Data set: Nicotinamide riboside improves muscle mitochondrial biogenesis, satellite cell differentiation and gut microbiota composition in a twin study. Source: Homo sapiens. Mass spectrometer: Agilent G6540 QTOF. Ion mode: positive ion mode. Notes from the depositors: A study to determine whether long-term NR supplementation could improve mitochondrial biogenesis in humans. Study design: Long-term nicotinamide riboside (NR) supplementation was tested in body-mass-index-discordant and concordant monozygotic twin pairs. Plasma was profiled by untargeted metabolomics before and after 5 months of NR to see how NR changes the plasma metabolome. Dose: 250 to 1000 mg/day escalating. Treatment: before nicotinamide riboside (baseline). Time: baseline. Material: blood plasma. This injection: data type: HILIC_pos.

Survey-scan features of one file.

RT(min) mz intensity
0.45 244.191 1.8e5
0.45 338.342 8.0e4
0.45 208.170 6.4e4
0.45 198.185 3.3e4
0.45 209.154 1.9e4
0.45 369.351 1.6e4
0.45 551.425 1.6e4
0.45 714.369 1.5e4
0.45 191.143 1.4e4
0.45 368.316 1.4e4
0.45 209.170 1.3e4
0.45 742.401 1.3e4
0.45 173.133 1.1e4
0.45 214.180 1.0e4
0.45 242.175 9.8e3
0.45 399.250 9.1e3
0.45 254.212 8.6e3
0.45 193.159 7.6e3
0.45 285.217 7.6e3
0.45 211.169 7.0e3
0.45 269.226 6.7e3
0.45 256.228 6.6e3
0.45 694.331 6.0e3
0.45 728.386 5.7e3
0.45 175.148 5.5e3
0.45 643.530 5.3e3
0.45 163.148 4.4e3
0.45 170.154 4.1e3
0.45 530.310 4.0e3
0.45 445.369 4.0e3
0.45 444.379 3.9e3
0.45 267.208 3.6e3
0.45 896.296 3.1e3
0.45 210.184 2.7e3
0.45 123.116 2.6e3
0.46 568.297 2.5e6
0.46 585.272 6.0e5
0.46 640.318 1.4e5
0.46 584.264 8.2e4
0.46 816.423 7.4e4
0.46 392.192 6.5e4
0.46 622.309 4.5e4
0.46 299.140 4.3e4
0.46 177.055 3.2e4
0.46 223.097 2.8e4
0.46 577.482 2.1e4
0.46 595.307 1.6e4
0.46 575.467 1.5e4
0.46 281.248 1.4e4
0.46 436.219 1.3e4
0.46 595.497 1.3e4
0.46 579.498 1.1e4
0.46 149.023 1.0e4
0.46 593.478 1.0e4
0.46 464.213 9.5e3
0.46 573.252 9.3e3
0.46 299.258 9.2e3
0.46 524.273 9.0e3
0.46 386.218 7.5e3
0.46 354.336 6.8e3
0.46 424.283 6.8e3
0.46 581.240 6.4e3
0.46 452.394 6.2e3
0.46 336.322 6.0e3
0.46 450.234 5.7e3
0.46 591.461 5.5e3
0.46 312.159 5.5e3
0.46 430.244 5.4e3
0.46 888.444 5.2e3
0.46 583.256 5.2e3
0.46 551.272 5.0e3
0.46 352.321 4.8e3
0.46 475.298 4.8e3
0.46 279.232 4.5e3
0.46 610.504 4.4e3
0.46 572.318 4.1e3
0.46 401.268 3.7e3
0.46 619.493 3.5e3
0.46 870.433 3.3e3
0.46 397.235 3.2e3
0.46 363.310 3.2e3
0.46 639.191 2.7e3
0.46 342.192 2.6e3
0.46 718.401 2.4e3
0.46 347.171 2.4e3
0.47 320.171 8.6e4
0.47 286.144 1.9e4
0.47 468.389 1.3e4
0.47 424.363 1.3e4
0.47 380.337 1.0e4
0.47 521.420 7.8e3
0.47 326.306 7.8e3
0.47 295.227 7.5e3
0.47 300.289 5.9e3
0.47 496.275 5.8e3
0.47 99.044 4.7e3
0.47 836.462 4.1e3
0.47 540.445 4.1e3
0.47 297.243 3.9e3
0.47 303.144 3.5e3
